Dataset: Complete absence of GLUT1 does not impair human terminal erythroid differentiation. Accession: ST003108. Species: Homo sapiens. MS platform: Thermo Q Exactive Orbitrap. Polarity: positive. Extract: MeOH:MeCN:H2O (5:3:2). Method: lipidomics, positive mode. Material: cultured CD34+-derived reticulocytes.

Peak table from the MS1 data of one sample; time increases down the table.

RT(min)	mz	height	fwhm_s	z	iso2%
1.02	132.102	1.5e4	13	-	-
1.04	467.348	1.2e5	5	-	-
1.04	233.054	7.4e4	42	-	-
1.04	295.227	6.8e4	10	-	-
1.04	183.062	3.9e4	76	-	-
1.04	265.180	3.8e4	121	-	-
1.04	906.259	2.6e4	69	-	-
1.04	1054.297	2.0e4	44	-	-
1.04	156.102	1.9e4	38	-	-
1.04	213.185	1.7e4	13	-	-
1.04	162.076	1.5e4	5	-	-
1.04	166.086	1.5e4	21	-	-
1.06	234.052	1.6e5	47	-	-
1.06	279.232	1.5e5	7	-	-
1.06	228.220	4.1e4	43	-	-
1.06	157.975	3.6e4	113	-	-
1.06	235.050	3.0e4	40	-	-
1.06	173.129	2.9e4	138	-	-
1.06	1057.281	2.0e4	25	-	-
1.06	265.216	1.9e4	51	-	-
1.06	174.031	1.7e4	29	-	-
1.09	241.086	1.3e5	107	-	-
1.09	246.137	3.6e4	113	-	-
1.09	128.107	3.6e4	120	-	-
1.09	175.985	3.0e4	78	-	-
1.09	235.206	1.7e4	33	-	-
1.09	184.133	1.4e4	21	-	-
1.11	297.082	1.4e5	5	-	-
1.11	225.043	5.6e4	4	-	-
1.11	252.230	5.6e4	5	-	-
1.11	299.062	5.1e4	7	-	-
1.11	303.232	5.0e4	5	-	-
1.11	143.154	4.9e4	43	-	-
1.11	161.066	4.7e4	107	-	-
1.11	224.063	4.5e4	4	-	-
1.11	341.109	4.1e4	7	-	-
1.11	294.178	3.4e4	81	-	-
1.11	986.235	2.5e4	59	-	-
1.11	696.444	2.4e4	7	-	-
1.11	630.194	1.9e4	42	-	-
1.11	166.055	1.8e4	21	-	-
1.11	144.102	1.8e4	60	-	-
1.11	445.120	1.7e4	44	-	-
1.11	487.188	1.5e4	22	-	-
1.11	174.113	1.4e4	25	-	-
1.11	263.160	1.4e4	17	-	-
1.13	277.216	6.9e4	10	-	-
1.13	365.136	2.9e4	21	-	-
1.13	253.143	1.3e4	8	-	-
1.17	227.211	1.7e4	23	-	-
1.17	243.119	1.6e4	27	-	-
1.17	223.133	1.5e4	12	-	-
1.17	142.123	1.4e4	16	-	-
1.19	210.197	2.5e4	38	-	-
1.19	201.002	2.4e4	68	-	-
1.19	776.230	1.5e4	10	-	-
1.19	192.138	1.4e4	16	-	-
1.22	254.248	1.5e5	5	-	-
1.22	416.197	5.0e4	8	-	-
1.22	422.204	3.9e4	9	-	-
1.22	201.063	2.5e4	86	-	-
1.22	202.994	1.7e4	43	-	-
1.22	165.091	1.6e4	36	-	-
1.22	226.180	1.5e4	21	-	-
1.24	546.283	1.6e5	4	-	-
1.24	360.230	1.4e5	9	1	-
1.24	221.154	1.4e5	5	-	-
1.24	335.125	9.4e4	34	1	-
1.24	572.437	9.3e4	5	-	-
1.24	583.395	7.0e4	5	-	-
1.24	272.258	5.8e4	8	-	-
1.24	351.099	5.5e4	42	-	-
1.24	245.226	3.0e4	20	-	-
1.24	183.010	2.9e4	68	-	-
1.24	172.976	2.8e4	65	-	-
1.24	314.147	2.6e4	39	-	-
1.24	1056.289	2.2e4	51	-	-
1.24	198.197	2.0e4	31	-	-
1.24	183.138	1.6e4	10	-	-
1.24	173.096	1.5e4	20	-	-
1.24	309.227	1.4e4	16	-	-
1.24	1040.245	1.4e4	30	-	-
1.26	448.363	1.3e5	5	-	-
1.26	366.240	1.0e5	9	1	-
1.26	290.269	6.1e4	85	-	-
1.26	250.253	2.6e4	10	-	-
1.26	143.055	2.5e4	79	-	-
1.26	399.347	2.4e4	59	-	-
1.26	1055.297	1.7e4	35	-	-
1.26	175.001	1.7e4	20	-	-
1.28	484.385	1.3e5	5	-	-
1.28	297.242	8.0e4	12	-	-
1.28	219.211	4.9e4	7	-	-
1.28	319.225	2.6e4	21	-	-
1.28	205.122	1.5e4	9	-	-
1.28	159.970	1.5e4	31	-	-
1.30	440.358	1.4e5	5	-	-
1.30	205.086	1.2e5	42	-	-
1.30	317.115	1.2e5	7	-	-
1.30	267.172	1.0e5	7	-	-
1.30	550.278	8.2e4	13	1	-
1.30	223.097	3.5e4	34	-	-
1.30	305.247	2.5e4	14	-	-
1.30	244.264	2.0e4	5	-	-
1.30	210.084	1.8e4	7	-	-
1.33	509.288	1.4e5	7	-	-
1.33	396.332	1.1e5	5	-	-
1.33	231.039	4.1e4	50	-	-
1.33	190.012	3.6e4	52	-	-
1.33	462.294	1.5e4	17	-	-
1.35	500.277	1.3e5	5	1	-
1.35	632.171	1.2e5	39	-	-
1.35	465.346	7.1e4	7	-	-
1.35	248.065	5.1e4	65	-	-
1.35	288.253	4.4e4	52	-	-
1.35	249.063	3.2e4	61	-	-
1.35	660.353	1.8e4	22	-	-
1.35	237.221	1.6e4	21	-	-
1.35	232.037	1.6e4	18	-	-
1.37	399.250	1.3e5	7	-	-
1.37	491.277	7.8e4	7	-	-
1.37	391.780	7.6e4	7	-	-
1.37	782.552	6.8e4	8	1	-
1.37	515.277	6.4e4	5	-	-
1.37	457.304	4.2e4	12	-	-
1.37	578.273	3.3e4	10	-	-
1.37	199.075	2.2e4	65	-	-
1.37	221.124	2.0e4	43	-	-
1.37	239.164	1.6e4	29	-	-
1.37	139.018	1.6e4	17	-	-
1.39	368.364	1.1e5	4	-	-
1.39	233.190	2.3e4	13	-	-
1.39	449.276	1.7e4	5	-	-
1.39	676.234	1.6e4	12	-	-
1.39	265.253	1.6e4	10	-	-
1.41	298.274	1.2e5	9	-	-
1.41	235.170	5.7e4	17	-	-
1.41	846.549	5.7e4	12	1	-
1.41	239.200	1.7e4	31	-	-
1.43	313.143	1.1e5	47	-	-
1.43	722.504	7.1e4	4	-	-
1.43	268.264	4.6e4	5	-	-
1.43	881.551	4.3e4	9	-	-
1.43	245.141	3.5e4	106	-	-
1.43	158.049	3.2e4	86	-	-
1.43	441.280	3.1e4	12	-	-
1.43	376.775	2.7e4	8	-	-
1.43	321.241	2.6e4	26	-	-
1.43	850.579	2.0e4	7	-	-
1.43	220.028	1.9e4	44	-	-
1.43	155.118	1.5e4	7	-	-
1.46	535.303	1.4e5	9	-	-
1.46	392.256	1.4e5	8	1	-
1.46	452.313	1.4e5	7	-	-
1.46	418.211	1.4e5	8	-	-
1.46	247.242	1.1e5	9	-	-
1.46	678.478	8.8e4	5	-	-
1.46	299.258	7.1e4	13	-	-
1.46	440.194	6.5e4	8	-	-
1.46	633.175	5.0e4	37	-	-
1.46	759.504	3.6e4	5	-	-
1.46	485.358	1.9e4	9	-	-
1.46	983.277	1.7e4	22	-	-
1.46	211.169	1.6e4	17	-	-
1.46	283.175	1.5e4	34	-	-
1.48	424.220	1.2e5	8	-	-
1.48	494.324	9.4e4	8	1	-
1.48	634.452	8.2e4	5	-	-
1.48	176.983	4.1e4	90	-	-
1.48	177.043	4.0e4	138	-	-
1.48	311.258	3.7e4	8	-	-
1.48	848.563	2.1e4	13	-	-
1.48	267.196	1.9e4	39	-	-
1.48	299.164	1.7e4	20	-	-
1.48	197.154	1.7e4	44	-	-
1.48	241.122	1.6e4	13	-	-
1.50	605.308	1.7e5	5	-	-
1.50	526.361	1.6e5	9	2	-
1.50	272.258	1.1e5	7	-	-
1.50	517.293	1.1e5	8	-	-
1.50	590.426	9.2e4	5	-	-
1.50	623.319	7.3e4	5	-	-
1.50	194.118	4.0e4	148	-	-
1.50	269.211	4.0e4	144	-	-
1.50	574.317	4.0e4	20	-	-
1.50	281.247	3.8e4	65	-	-
1.50	278.179	3.8e4	122	-	-
1.50	176.139	3.7e4	97	-	-
1.50	265.143	3.6e4	82	-	-
1.50	185.086	2.6e4	59	-	-
1.50	419.315	2.3e4	43	-	-
1.50	203.076	1.9e4	51	-	-
1.50	197.117	1.7e4	44	-	-
1.50	184.170	1.7e4	39	-	-
1.52	299.062	1.3e5	5	-	-
1.52	351.337	1.0e5	5	-	-
1.52	341.109	1.0e5	4	-	-
1.52	186.079	9.0e4	108	-	-
1.52	546.400	8.3e4	7	-	-
1.52	263.237	3.3e4	26	-	-
1.52	1177.211	2.6e4	74	-	-
1.52	250.061	2.1e4	50	-	-
1.52	413.232	2.1e4	22	-	-
1.52	170.165	2.0e4	59	-	-
1.52	239.223	2.0e4	21	-	-
1.52	267.159	2.0e4	60	-	-
1.52	199.181	1.9e4	56	-	-
1.52	192.110	1.9e4	17	-	-
1.52	262.150	1.6e4	16	-	-
1.54	541.352	1.4e5	9	-	-
1.54	642.342	5.1e4	16	1	-
1.54	732.546	4.7e4	5	-	-
1.54	581.308	4.2e4	5	-	-
1.54	318.300	3.4e4	24	-	-
1.54	253.216	2.6e4	109	-	-
1.54	430.259	2.5e4	35	-	-
1.54	221.117	2.1e4	53	-	-
1.56	478.330	1.4e5	4	-	-
1.56	616.177	1.3e5	67	-	-
1.56	284.295	1.2e5	12	-	-
1.56	688.520	9.1e4	5	-	-
1.56	1051.715	7.3e4	9	1	-
1.56	524.298	6.2e4	5	-	-
1.56	458.347	5.8e4	7	-	-
1.56	578.309	5.8e4	9	-	-
1.56	490.316	3.8e4	18	-	-
1.56	622.335	2.8e4	5	-	-
1.56	225.185	1.7e4	30	-	-
1.59	316.321	1.7e5	4	-	-
1.59	511.303	1.3e5	7	-	-
1.59	644.494	1.3e5	5	-	-
1.59	280.261	1.2e5	5	-	-
1.59	493.293	1.0e5	5	-	-
1.59	746.562	4.7e4	10	-	-
1.59	369.125	4.1e4	22	-	-
1.59	199.169	3.7e4	37	-	-
1.59	316.285	3.0e4	16	-	-
1.59	204.114	2.8e4	93	-	-
1.59	200.096	2.4e4	38	-	-
1.59	253.180	1.8e4	17	-	-
1.61	406.272	8.0e4	12	1	-
1.61	404.254	5.8e4	9	-	-
1.61	283.226	3.1e4	29	-	-
1.61	982.278	2.6e4	60	-	-
1.61	674.218	2.5e4	21	-	-
1.63	365.305	5.9e4	5	-	-
1.63	355.288	2.3e4	56	-	-
1.63	507.286	2.2e4	27	-	-
1.65	548.317	1.4e5	5	-	-
1.65	267.123	5.0e4	5	-	-
1.65	278.284	3.0e4	9	-	-
1.67	415.321	1.1e5	7	-	-
1.67	658.510	8.2e4	13	1	-
1.67	702.536	5.8e4	13	1	-
1.67	702.399	4.1e4	21	1	-
1.67	251.200	4.0e4	141	-	-
1.70	424.363	1.5e5	9	-	-
1.70	299.306	1.1e5	4	-	-
1.70	408.362	3.9e4	17	-	-
1.70	445.292	3.2e4	12	-	-
1.70	218.107	2.9e4	113	-	-
1.70	405.260	2.2e4	10	-	-
1.70	267.232	2.1e4	42	-	-
1.70	227.164	2.0e4	66	-	-
1.72	372.347	1.5e5	4	-	-
1.72	614.483	1.3e5	12	1	-
1.72	263.134	2.4e4	74	-	-
1.72	161.014	2.2e4	61	-	-
1.72	158.154	2.0e4	57	-	-
1.74	538.315	1.6e5	5	-	-
1.74	570.457	1.6e5	13	1	-
1.74	380.337	5.7e4	10	-	-
1.74	363.310	4.9e4	7	-	-
1.74	170.118	4.8e4	146	-	-
1.74	580.326	3.6e4	7	-	-
1.74	474.269	2.8e4	12	-	-
1.76	339.289	1.2e5	7	-	-
1.76	342.336	1.1e5	4	-	-
1.76	692.448	6.8e4	7	-	-
1.76	463.316	4.6e4	23	-	-
1.76	762.456	3.7e4	7	-	-
1.76	459.307	3.5e4	16	-	-
1.76	391.320	2.7e4	8	-	-
1.76	213.149	2.6e4	103	-	-
1.76	209.154	2.5e4	85	-	-
1.76	1176.210	2.4e4	74	-	-
1.76	465.333	2.2e4	10	-	-
1.76	177.080	1.9e4	31	-	-
1.76	297.225	1.9e4	7	-	-
1.78	544.337	1.7e5	5	1	-
1.78	251.047	1.3e5	12	-	-
1.78	620.392	9.6e4	5	-	-
1.78	560.311	6.1e4	7	-	-
1.78	286.310	5.9e4	7	-	-
1.78	503.333	5.8e4	8	-	-
1.78	487.316	3.7e4	5	-	-
1.78	421.225	3.6e4	9	-	-
1.78	221.117	2.1e4	5	-	-
1.78	139.075	2.0e4	64	-	-
1.78	199.133	1.8e4	53	-	-
1.78	219.054	1.8e4	55	-	-
1.80	572.371	1.6e5	4	-	-
1.80	652.382	1.5e5	9	-	-
1.80	747.479	7.1e4	8	-	-
1.80	492.345	7.1e4	8	-	-
1.80	720.408	7.0e4	9	-	-
1.80	706.453	4.9e4	10	-	-
1.80	285.242	3.6e4	30	-	-
1.80	346.331	3.5e4	7	-	-
1.80	311.104	3.3e4	12	-	-
1.80	255.195	2.5e4	74	-	-
1.80	223.169	2.2e4	69	-	-
1.80	239.128	1.9e4	22	-	-
1.80	184.170	1.8e4	12	-	-
1.83	297.082	1.7e5	5	-	-
1.83	508.304	1.6e5	5	-	-
1.83	223.064	1.6e5	7	-	-
1.83	666.397	1.5e5	5	1	-
1.83	634.408	1.3e5	4	1	-
1.83	394.353	1.1e5	13	-	-
1.83	445.120	1.0e5	5	-	-
1.83	377.326	6.8e4	12	-	-
1.83	336.326	6.1e4	7	-	-
1.83	1165.746	4.2e4	5	-	-
1.83	333.300	3.9e4	10	-	-
1.83	435.380	2.5e4	7	-	-
1.85	408.287	1.6e5	18	1	-
1.85	583.376	1.1e5	7	2	-
1.85	704.448	8.2e4	7	-	-
1.87	1123.659	1.4e5	5	-	-
1.87	548.371	1.3e5	7	-	-
1.87	421.271	1.2e5	8	-	-
1.87	731.484	1.1e5	7	1	-
1.87	410.374	8.6e4	5	-	-
1.87	352.321	6.7e4	5	-	-
1.87	399.308	2.9e4	9	-	-
1.89	672.525	7.6e4	7	-	-
1.89	498.438	3.5e4	5	-	-
1.89	490.317	2.1e4	9	-	-
1.91	628.499	1.3e5	7	1	-
1.91	662.439	1.1e5	8	1	-
1.91	506.324	9.0e4	5	-	-
1.91	606.413	8.9e4	5	-	-
1.91	536.371	8.4e4	9	-	-
1.91	225.207	2.6e4	47	-	-
1.91	190.012	2.6e4	9	-	-
1.91	824.565	2.5e4	5	-	-
1.94	584.473	1.7e5	7	1	-
1.94	634.445	1.2e5	10	-	-
1.94	420.332	9.4e4	10	-	-
1.94	684.396	6.8e4	5	-	-
1.94	564.366	6.6e4	6	-	-
1.94	171.138	3.8e4	82	-	-
1.94	461.359	3.7e4	7	-	-
1.94	389.268	3.2e4	5	-	-
1.94	297.279	2.6e4	18	-	-
1.94	507.286	2.2e4	7	-	-
1.96	540.447	1.6e5	8	1	-
1.96	399.325	1.3e5	6	-	-
1.96	417.336	9.4e4	12	-	-
1.96	251.185	2.2e4	48	-	-
1.96	431.275	1.9e4	5	-	-
1.98	312.362	1.1e5	6	-	-
1.98	677.457	6.9e4	8	-	-
1.98	864.557	4.4e4	10	-	-
1.98	676.418	4.2e4	8	-	-
1.98	263.237	2.7e4	9	-	-
2.00	359.342	1.5e5	4	-	-
2.00	439.342	1.3e5	8	-	-
2.00	647.305	1.2e5	4	-	-
2.00	794.554	1.1e5	8	1	-
2.00	497.395	1.1e5	4	-	-
2.00	295.226	7.4e4	5	-	-
2.00	353.341	7.0e4	9	-	-
2.00	706.466	7.0e4	6	-	-
2.00	636.458	7.0e4	9	-	-
2.00	277.216	6.8e4	5	-	-
2.00	617.180	6.1e4	67	-	-
2.00	804.538	5.9e4	18	-	-
2.00	233.149	5.1e4	147	-	-
2.00	161.096	3.9e4	109	-	-
2.00	878.538	3.4e4	6	-	-
2.00	263.160	3.4e4	59	-	-
2.00	981.278	3.3e4	107	-	-
2.00	150.128	3.1e4	141	-	-
2.00	211.144	3.0e4	128	-	-
2.00	410.302	3.0e4	10	-	-
2.00	401.341	2.4e4	14	-	-
2.00	986.234	2.4e4	16	-	-
2.02	400.378	1.7e5	5	-	-
2.02	690.469	1.2e5	5	-	-
2.02	408.368	1.1e5	8	-	-
2.02	636.423	1.1e5	12	-	-
2.02	452.313	1.1e5	5	-	-
2.02	718.464	7.5e4	9	-	-
2.02	846.549	6.5e4	14	1	-
2.02	648.459	5.4e4	6	-	-
2.02	820.567	4.7e4	22	-	-
2.02	648.422	4.7e4	8	-	-
2.02	844.532	3.8e4	8	-	-
